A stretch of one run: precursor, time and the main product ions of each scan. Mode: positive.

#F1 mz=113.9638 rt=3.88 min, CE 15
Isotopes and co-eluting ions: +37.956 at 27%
strong (>30%): 67.0044 79.0422 76.9461 74.0672 69.9544 90.9135 109.0790 86.9110 68.0145

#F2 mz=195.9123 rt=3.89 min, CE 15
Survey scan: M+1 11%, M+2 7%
strong (>30%): 120.9530 139.0345 117.9363 140.0810 168.9754 118.9204 138.9658 171.8256 113.9384 157.9562 117.0325 144.8704 160.0397 124.1131

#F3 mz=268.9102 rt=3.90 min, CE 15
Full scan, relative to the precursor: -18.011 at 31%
strong (>30%): 210.8823 156.8882 184.9446 204.8807 132.9068 156.8621 173.0748 148.9234 250.9101 103.0532 198.9277 185.8848 228.8891 196.8862

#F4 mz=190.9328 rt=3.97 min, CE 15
strong (>30%): 132.9041 135.0423 150.9083 131.0520
medium (5-30%): 135.0486 107.0470 130.8985 105.9644 174.8590 108.0535

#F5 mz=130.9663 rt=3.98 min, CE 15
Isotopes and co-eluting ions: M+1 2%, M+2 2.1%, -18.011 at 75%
strong (>30%): 113.9655 98.9592 102.9534

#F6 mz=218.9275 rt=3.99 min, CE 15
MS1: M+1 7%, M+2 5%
strong (>30%): 183.9381 131.9182 196.7870 150.0371 154.9412 118.9210 138.9606 129.0643 138.9542 125.9572 142.0096 136.9296 151.0425 133.9114

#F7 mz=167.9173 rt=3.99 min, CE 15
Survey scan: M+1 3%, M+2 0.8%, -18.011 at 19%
strong (>30%): 84.9607
medium (5-30%): 84.9547 128.0487 152.0223 84.9951 89.9389 73.0662 100.9606 152.0638

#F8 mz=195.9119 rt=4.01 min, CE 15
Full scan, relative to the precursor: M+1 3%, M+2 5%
strong (>30%): 58.9510 113.9640 55.9179 116.0165 118.0563 96.9603 117.9352 128.8592 164.8755 64.9102 116.9783 176.0323 138.9671 85.9882

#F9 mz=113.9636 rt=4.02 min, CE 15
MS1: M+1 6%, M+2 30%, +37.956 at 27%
strong (>30%): 107.8776 109.7133

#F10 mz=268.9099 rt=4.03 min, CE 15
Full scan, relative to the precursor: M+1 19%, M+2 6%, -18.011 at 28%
strong (>30%): 207.8710 173.8683 247.8605 256.9610
medium (5-30%): 147.0427 132.9026 210.8820 139.9153 205.0943 151.0575 158.0993 119.8681 133.9036 160.8869

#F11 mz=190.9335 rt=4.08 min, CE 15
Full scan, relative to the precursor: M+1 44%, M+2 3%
strong (>30%): 108.0536 135.0417 107.0470 134.0731 150.9167
medium (5-30%): 118.0728 132.8989

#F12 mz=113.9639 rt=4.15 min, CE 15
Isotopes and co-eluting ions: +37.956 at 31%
strong (>30%): 50.9790 87.0788 74.0652

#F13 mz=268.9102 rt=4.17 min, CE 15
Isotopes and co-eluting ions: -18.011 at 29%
strong (>30%): 166.0308 120.0891 157.8914 172.9037 180.0755 158.9411 195.1030 231.0850 129.8928 154.0636 185.0981 236.9378 153.8667 155.8567

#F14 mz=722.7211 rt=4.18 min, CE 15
strong (>30%): 700.0351 295.0405 504.9388 414.1961 582.5065 173.0914 302.9521 694.3796 699.7259 197.1248 658.8852 169.0976 196.0574 505.8272

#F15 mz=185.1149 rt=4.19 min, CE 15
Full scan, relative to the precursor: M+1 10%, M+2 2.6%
strong (>30%): 152.9284 138.9531 102.9566 132.0463 69.0092

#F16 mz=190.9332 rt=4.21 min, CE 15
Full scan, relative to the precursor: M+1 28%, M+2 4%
strong (>30%): 173.8482 90.0028 116.9297 98.9851 103.0532 135.8841 153.8251 52.9769 135.0468 138.8475 171.1531 92.9736 71.9740 90.0844

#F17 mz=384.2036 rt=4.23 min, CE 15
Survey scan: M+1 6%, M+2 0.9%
strong (>30%): 384.2015 277.9247
medium (5-30%): 323.0822 268.2886 128.1699 191.1513 323.8349 192.8528 285.8058 305.8311 274.7024 289.8341 323.7830 263.0364

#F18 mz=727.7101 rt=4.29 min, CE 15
strong (>30%): 723.5677 689.3467 722.3799 510.2784 722.0400 572.2934 725.1314 129.1013 415.2127 727.7150 394.7265 722.6967 568.3046 238.1227

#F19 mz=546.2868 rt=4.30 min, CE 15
strong (>30%): 237.1340 228.9227
medium (5-30%): 170.0588 186.1287 355.1737 110.0700 312.1563 504.7743 132.0784 103.0420 119.0655 327.1837 471.2721 525.3372

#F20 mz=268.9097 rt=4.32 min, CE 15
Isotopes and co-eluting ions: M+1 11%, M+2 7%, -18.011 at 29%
strong (>30%): 156.8869 139.8621 157.8875 132.8401 153.8648 188.8748 197.0671 188.8583 230.8920 166.9347 132.9065 166.0759 132.9625 171.9279

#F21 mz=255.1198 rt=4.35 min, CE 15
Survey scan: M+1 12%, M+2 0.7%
strong (>30%): 175.8219 171.1830 172.9747 142.8276 199.1373 197.1600 180.9167 134.9400 166.1622 64.9188 216.9374 145.1283 112.1501 133.9138

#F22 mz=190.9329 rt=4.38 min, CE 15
strong (>30%): 160.0894 135.0437 167.1293 95.9728 173.0940 116.9455
medium (5-30%): 107.9607 80.9244 132.9056 146.8920 146.0669

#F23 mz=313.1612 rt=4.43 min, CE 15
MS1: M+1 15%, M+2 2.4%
strong (>30%): 313.1614
medium (5-30%): 109.9820 209.0541 165.0186 165.0270 128.0564 294.0357 153.0209 255.1582 77.0410 195.0321 210.0526 133.0351 209.0466

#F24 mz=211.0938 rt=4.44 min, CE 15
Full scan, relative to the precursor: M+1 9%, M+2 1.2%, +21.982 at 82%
strong (>30%): 101.9416 121.9831 170.9957 136.0238 141.9568 146.0314 115.0559 97.9784 195.0600 106.9543 109.9778 122.9716 193.0658

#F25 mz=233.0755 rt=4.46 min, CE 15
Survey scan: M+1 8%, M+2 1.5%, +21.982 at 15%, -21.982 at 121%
strong (>30%): 149.9073 150.9140 148.9168 130.9086 168.9277 132.9061 91.0553 163.9960
medium (5-30%): 150.9546 133.9037 132.9019 149.0805 122.9715 206.8218

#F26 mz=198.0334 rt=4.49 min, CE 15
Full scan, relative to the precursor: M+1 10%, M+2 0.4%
strong (>30%): 115.9721 127.1278 156.7992 120.9554 179.0622 76.9288 156.9727 127.9930 190.1204

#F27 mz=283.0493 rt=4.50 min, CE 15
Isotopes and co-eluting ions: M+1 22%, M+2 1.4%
strong (>30%): 209.8729 109.9826 113.9765 155.9870 209.0461 112.9891 174.8641 232.8406
medium (5-30%): 123.9978 56.9449 126.9815 134.1002 134.9862 161.0033

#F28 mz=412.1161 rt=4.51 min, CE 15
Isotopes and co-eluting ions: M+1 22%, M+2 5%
strong (>30%): 392.0651 249.8346 337.8279 129.9028 170.9242 227.0618 223.8775 300.8369 246.8595 380.4202 302.1424 335.9921 395.1005 250.7742

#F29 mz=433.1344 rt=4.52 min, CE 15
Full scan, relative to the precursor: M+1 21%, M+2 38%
strong (>30%): 213.0270 212.8239 329.8005 324.8691 306.9786 355.8037 221.9034 156.8895 304.8885 281.7989 156.9989 250.0037 303.7552 267.8484

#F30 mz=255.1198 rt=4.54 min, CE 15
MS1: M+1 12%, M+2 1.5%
strong (>30%): 255.1176 198.9314 191.8044 132.9055 215.8916 67.9678 149.9055 171.8569 134.9010 182.0123 196.0620 201.8047 75.8818 241.3041

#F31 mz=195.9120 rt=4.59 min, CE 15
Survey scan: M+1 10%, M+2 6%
strong (>30%): 137.0948 117.9345 118.9201 168.9299 131.9759 113.9638 120.9962
medium (5-30%): 111.0426 184.1110 151.9347

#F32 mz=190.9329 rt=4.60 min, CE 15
strong (>30%): 107.0487 133.9037 170.9870 107.1262 132.9031

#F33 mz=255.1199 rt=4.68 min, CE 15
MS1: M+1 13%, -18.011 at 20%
strong (>30%): 150.9072 139.8650 198.9274 91.9801 155.8602 97.0113 203.8716 196.0361 173.8151 134.9980 117.0411 150.9157 203.1948 171.8542

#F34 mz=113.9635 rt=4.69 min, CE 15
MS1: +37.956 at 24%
strong (>30%): 95.4747 83.5274

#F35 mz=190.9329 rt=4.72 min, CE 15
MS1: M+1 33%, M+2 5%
strong (>30%): 107.0485 135.0467 104.9578 168.9244 147.0918 150.9088 187.8310
medium (5-30%): 140.9812 176.0243

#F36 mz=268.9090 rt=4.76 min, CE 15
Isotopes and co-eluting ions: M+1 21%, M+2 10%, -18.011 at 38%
strong (>30%): 155.8580 171.1146 193.0368 173.8611 159.0909 150.9064 251.0436 172.0601 230.0386 56.0598 104.1368 123.0785 217.9975 249.1971

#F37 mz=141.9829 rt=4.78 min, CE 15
strong (>30%): 84.0806 112.7125

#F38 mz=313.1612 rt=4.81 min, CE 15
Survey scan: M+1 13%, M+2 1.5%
strong (>30%): 313.1581 313.1653 260.3159
medium (5-30%): 211.8755 265.3304 58.8887 138.9475 268.0954 222.8616 158.9217 273.8854 194.8667 205.0441 252.9009

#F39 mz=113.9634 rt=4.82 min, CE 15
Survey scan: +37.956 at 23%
strong (>30%): 112.0724 58.9243

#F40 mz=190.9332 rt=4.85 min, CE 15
strong (>30%): 132.9025 135.0466 144.0816 107.0477 161.0562
medium (5-30%): 100.9359 121.0876 109.0265 72.9363 129.9749 134.9159

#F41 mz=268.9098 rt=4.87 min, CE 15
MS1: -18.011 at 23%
strong (>30%): 100.9299 212.1802 251.8299 184.8872 198.9330 149.9025 227.1911 259.9184 173.7935 153.8954 175.8123 158.9727 173.8698 254.9731

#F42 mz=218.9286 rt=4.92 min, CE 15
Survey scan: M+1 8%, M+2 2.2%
strong (>30%): 112.8950
medium (5-30%): 120.9543 214.8294 138.9653 149.0270 181.9102
weak (<5%): 118.9233 154.9460 188.9394 138.9610 79.0537 133.9138 112.9384 131.9191

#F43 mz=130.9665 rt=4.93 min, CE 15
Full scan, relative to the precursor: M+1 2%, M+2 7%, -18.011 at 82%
strong (>30%): 124.9636 114.0930 115.9627

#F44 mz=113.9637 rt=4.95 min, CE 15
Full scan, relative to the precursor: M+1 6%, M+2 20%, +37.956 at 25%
strong (>30%): 70.1032 86.8752 101.0483 98.0964 102.8879 77.8806 90.9245 99.9640

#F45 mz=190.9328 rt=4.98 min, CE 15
strong (>30%): 165.9548 173.0624 157.9512 135.0433 151.9439 77.0388 181.8254 150.9139
medium (5-30%): 150.9442 140.1610

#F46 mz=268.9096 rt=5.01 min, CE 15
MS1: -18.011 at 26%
strong (>30%): 214.0244 83.0960 168.8831 235.8342 132.9039 182.9345 185.8868 235.9463 105.0416 207.0354 74.0224 138.0458 228.7574 151.1045

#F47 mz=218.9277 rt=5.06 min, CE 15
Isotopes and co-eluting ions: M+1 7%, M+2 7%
strong (>30%): 133.9137 96.9604 120.9539 185.0498 118.9192 118.9225 138.9624 178.0636 128.0610 164.0626
medium (5-30%): 131.9725 136.8538 200.0651 131.9564

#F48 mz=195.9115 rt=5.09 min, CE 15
strong (>30%): 86.9044 113.9623 135.1465 120.9530 155.1098 187.1078 185.9021 170.1489 155.9220 77.0611 116.9249 124.8952 140.1844 147.8579

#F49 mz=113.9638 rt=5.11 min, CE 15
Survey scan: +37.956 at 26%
strong (>30%): 97.7215

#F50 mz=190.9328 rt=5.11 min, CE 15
strong (>30%): 176.8953 135.0453 129.0695 132.9065 133.9466 116.9521 162.0462 79.0498 114.9689
medium (5-30%): 80.0469 105.9609 134.9007

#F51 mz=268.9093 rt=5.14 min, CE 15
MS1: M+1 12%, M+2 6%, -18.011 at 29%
strong (>30%): 187.8715 137.1712 159.0831 211.1229 206.8826 184.9453 202.7994 150.9167 171.8552 201.1036 103.9114 172.0651 220.9020 179.0136

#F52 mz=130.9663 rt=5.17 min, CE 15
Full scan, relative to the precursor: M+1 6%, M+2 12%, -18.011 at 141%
strong (>30%): 61.3336 124.9648

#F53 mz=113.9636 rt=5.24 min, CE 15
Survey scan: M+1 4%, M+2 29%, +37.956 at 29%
strong (>30%): 113.9258

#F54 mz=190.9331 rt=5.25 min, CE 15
strong (>30%): 150.9113 132.9038 152.0112 104.9566 116.9469 145.8976 107.0514 176.1407

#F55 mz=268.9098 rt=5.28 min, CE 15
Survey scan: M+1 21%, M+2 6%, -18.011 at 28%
strong (>30%): 204.9569 155.8379 108.1061 73.9276 265.8742 192.9377 137.9801 168.9198 186.1517 132.9040 157.1069 132.0444 225.0204 150.9138

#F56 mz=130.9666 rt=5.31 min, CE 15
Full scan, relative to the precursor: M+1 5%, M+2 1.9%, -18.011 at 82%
strong (>30%): 76.9341 56.8816

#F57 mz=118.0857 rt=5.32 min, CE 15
strong (>30%): 118.0857

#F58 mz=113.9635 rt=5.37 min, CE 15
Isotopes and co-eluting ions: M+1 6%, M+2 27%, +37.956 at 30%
strong (>30%): 66.2604 77.4768 61.2235

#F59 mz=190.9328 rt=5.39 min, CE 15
strong (>30%): 135.0454
medium (5-30%): 153.0470 150.9167 102.0350 108.9584 132.9052

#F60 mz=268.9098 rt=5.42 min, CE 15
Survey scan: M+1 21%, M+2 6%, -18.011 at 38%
strong (>30%): 155.8594 222.9369 174.8408 221.9653 90.0383 148.9216 196.0884 209.8704 263.9144 202.2301 221.1499 76.8736 176.0915 203.1211

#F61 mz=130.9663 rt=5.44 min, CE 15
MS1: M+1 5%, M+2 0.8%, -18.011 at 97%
strong (>30%): 91.4392 106.0340 115.9640 85.9344

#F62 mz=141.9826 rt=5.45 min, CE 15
strong (>30%): 122.0178 105.0709 84.9613 103.9544 100.9570

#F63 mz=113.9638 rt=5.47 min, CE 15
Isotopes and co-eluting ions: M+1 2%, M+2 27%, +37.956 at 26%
strong (>30%): 81.0561 104.8961 105.0664 57.0162 72.9891 77.0580 106.1241

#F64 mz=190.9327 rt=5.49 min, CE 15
strong (>30%): 151.9486 107.0520 135.0400 159.0430 132.9040 140.0369

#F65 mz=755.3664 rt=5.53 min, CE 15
strong (>30%): 88.0401 657.9838 380.7032 580.2734 669.1375 345.9713 602.1597
medium (5-30%): 262.1173 501.7144 668.2144 602.2880 442.0624 543.7507 674.1950

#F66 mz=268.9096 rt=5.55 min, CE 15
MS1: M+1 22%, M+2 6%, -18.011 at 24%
strong (>30%): 192.9187 162.1770 118.8934 249.8386 121.8306 266.1238 192.8648 58.9830 235.2411 210.8804 264.7683 89.0662 212.8714 242.2481

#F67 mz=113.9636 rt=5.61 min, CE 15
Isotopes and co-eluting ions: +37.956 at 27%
strong (>30%): 65.9583 63.0205 55.8936 92.9926 94.0252 72.8894 93.0206 103.9102

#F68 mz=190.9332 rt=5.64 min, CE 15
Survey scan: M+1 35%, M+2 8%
strong (>30%): 107.0513 116.9320 134.8963
medium (5-30%): 162.0569 101.9424 79.0559 71.9290 157.0998 115.9392 127.8628 165.1225

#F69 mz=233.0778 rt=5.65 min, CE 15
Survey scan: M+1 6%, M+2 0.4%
strong (>30%): 150.9137 132.9055 133.9106 149.9066 167.9160
medium (5-30%): 152.0087 152.9020 173.9322 151.9220 134.8923 157.8876 155.9817 168.9245 169.9220

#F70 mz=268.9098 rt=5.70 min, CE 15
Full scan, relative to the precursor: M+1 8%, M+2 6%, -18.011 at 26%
strong (>30%): 164.9258 155.8612 226.8861 115.0537 132.9013
medium (5-30%): 127.1118 232.0907 168.8901 134.9118 172.8611 128.8715 132.9085 141.9565 133.9112

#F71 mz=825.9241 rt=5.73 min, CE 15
strong (>30%): 646.6999 625.5557 533.8078 712.5948 280.1416 812.3930 193.0826 329.1454 129.1010 136.0431 663.1319 749.2849 264.0985 554.3345

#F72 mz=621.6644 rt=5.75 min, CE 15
strong (>30%): 86.0965 621.6618 578.6463 201.1246 65.9530 84.0818 507.0276 245.0873 411.7444 529.7783 115.0841 439.2432 534.7906 617.7007

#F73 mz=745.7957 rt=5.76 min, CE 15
strong (>30%): 745.7847 727.3962 479.6976 136.0607 129.1024 745.7996 737.8764 84.0436 732.3746 540.5893 84.0809 524.2767 735.3437 657.0853

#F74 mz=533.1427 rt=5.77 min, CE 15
strong (>30%): 465.9174 241.8372 434.1831 529.2770 464.3485 194.1327 136.0737 198.0807 170.0568 129.1016 173.1329 415.3368 252.1091 304.1578

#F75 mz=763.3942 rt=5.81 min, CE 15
strong (>30%): 759.9397 763.3860 110.0712 496.0377 704.1017 528.9479 697.3777 325.1878 149.9115 703.3853 723.0234 120.0813 508.5804 651.3104

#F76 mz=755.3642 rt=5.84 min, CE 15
strong (>30%): 217.1123 191.1156 733.6857 734.0342 168.0674 699.7053 74.0220 557.3536 387.1920 136.0737 752.1933 699.3774 555.2817 741.4566

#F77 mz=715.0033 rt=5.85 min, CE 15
strong (>30%): 694.6520 683.2802 226.1164 634.8274 710.2904 494.9330 239.1144 70.0659 84.0799 686.5805 287.1719 491.7264 557.8159 386.7391

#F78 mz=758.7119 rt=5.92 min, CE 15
strong (>30%): 758.7072
medium (5-30%): 120.0812 84.0821 110.0709 129.1006 393.4070 757.1544 747.7039 86.0963 577.1068 708.4713 743.1500 696.7473 756.8235

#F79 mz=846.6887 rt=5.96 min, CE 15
strong (>30%): 846.6782 846.6998 844.2533 129.1023 844.4058 843.9664 844.1163 828.2548 838.1220 816.0169 86.0967 827.2310 710.3445 837.5374

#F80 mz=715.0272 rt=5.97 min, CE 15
strong (>30%): 715.0277 682.8817 671.2224 84.0814 86.0970 705.8139 552.4747 705.3414 696.4913 139.0557 590.2983
medium (5-30%): 626.3156 668.8993 480.5834

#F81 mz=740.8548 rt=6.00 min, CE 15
strong (>30%): 715.2144 120.0809 730.0422 718.1633 658.6550 318.1523 620.4888 650.5747 723.9467 656.9067 737.8349 110.0709 129.1040 84.0808

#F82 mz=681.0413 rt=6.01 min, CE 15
strong (>30%): 102.0559 110.0715 86.0963 666.9236 656.0087 312.1465 635.2839 213.1236 629.2803 167.0941 117.0661 247.1029 337.1244 191.1539

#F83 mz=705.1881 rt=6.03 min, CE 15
strong (>30%): 705.1957 129.1018 84.0810 588.7318 586.7927 86.0965 185.1655 552.9225 640.3091 511.9995 510.5322 132.0785 551.2783 110.0700

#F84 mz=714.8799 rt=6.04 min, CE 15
strong (>30%): 110.0706 707.3705 84.0816 588.1248 86.0966 155.0817 136.0754 226.1152 709.4249 710.9031 251.1499 449.7538 609.5652 710.7863

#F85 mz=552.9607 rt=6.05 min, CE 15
strong (>30%): 110.0726 314.1352 120.0790 129.1013
medium (5-30%): 314.1420 156.0740 233.8113 72.0799 376.7594 166.1068 283.1448 248.0929 347.1825 427.2942

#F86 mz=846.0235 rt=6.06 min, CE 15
strong (>30%): 838.1518 826.0865 843.8396 809.9212 843.9984 694.3750 831.0057 814.1326 842.4161 837.7308 841.9983 84.0807 840.8171 351.8224

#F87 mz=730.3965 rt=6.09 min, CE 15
strong (>30%): 730.3953
medium (5-30%): 727.5590 727.4019 727.7347 84.0805 356.2559 355.7548 136.0762 86.0976 120.0820 129.1048 110.0702 728.8417 657.1290

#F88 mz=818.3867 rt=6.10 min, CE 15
strong (>30%): 808.6417 815.1340 799.6679 227.0376 120.0796 816.8105 84.0816 813.3843 813.6082 136.0769 785.7957 630.7855 629.2880 763.8201

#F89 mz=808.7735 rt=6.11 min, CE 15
strong (>30%): 805.3600 798.0768 790.7882 681.4874 184.0755 798.5682 120.0829 129.1003 168.8244 583.9418 199.0739 120.0772 136.0755 665.1832

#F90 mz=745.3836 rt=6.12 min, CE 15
strong (>30%): 86.0975 731.2599 120.0813 729.7737 723.0966 742.0064 477.8817 740.8638 159.0750 705.1696 736.6210 661.9914 117.9715 102.0532

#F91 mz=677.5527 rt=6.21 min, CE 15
strong (>30%): 412.2919 673.9504 70.0643 670.2457 120.0812 110.0710 633.3367 577.5464 499.7171 672.7405 584.2766 72.0808 335.1933 471.2720

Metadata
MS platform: Waters SYNAPT G2-S
